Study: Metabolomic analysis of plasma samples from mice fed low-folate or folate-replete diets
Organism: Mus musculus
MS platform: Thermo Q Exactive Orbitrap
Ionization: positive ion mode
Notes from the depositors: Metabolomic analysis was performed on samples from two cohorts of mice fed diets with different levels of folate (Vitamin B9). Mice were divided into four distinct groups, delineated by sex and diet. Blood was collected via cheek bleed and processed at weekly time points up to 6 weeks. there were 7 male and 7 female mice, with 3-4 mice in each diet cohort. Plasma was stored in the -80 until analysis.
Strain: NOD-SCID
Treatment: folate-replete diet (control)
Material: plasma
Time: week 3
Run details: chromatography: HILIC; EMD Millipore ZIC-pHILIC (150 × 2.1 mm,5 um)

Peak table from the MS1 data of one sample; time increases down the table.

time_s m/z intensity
476 391.960 1.5e5
476 384.221 1.3e5
477 873.128 8.8e5
477 794.390 6.5e5
477 972.586 5.4e5
477 877.626 3.5e5
477 212.081 2.5e5
477 872.532 2.4e5
477 123.040 2.3e5
477 133.061 2.0e5
477 130.050 1.9e5
477 107.595 1.7e5
477 107.830 1.5e5
477 97.036 1.4e5
477 107.645 1.3e5
477 199.169 1.3e5
477 199.181 1.2e5
478 875.828 7.0e5
478 971.250 6.3e5
478 960.466 3.1e5
478 876.027 3.1e5
478 103.039 2.5e5
478 212.179 2.4e5
478 252.048 2.2e5
478 809.584 2.2e5
478 974.694 1.7e5
478 260.074 1.6e5
478 107.805 1.3e5
478 190.107 1.2e5
480 871.926 8.0e5
480 972.808 7.1e5
480 793.935 5.9e5
480 301.083 3.1e5
480 162.095 3.1e5
480 845.970 2.2e5
480 845.698 1.9e5
480 150.058 1.7e5
480 941.688 1.6e5
481 128.954 4.0e5
481 165.114 3.6e5
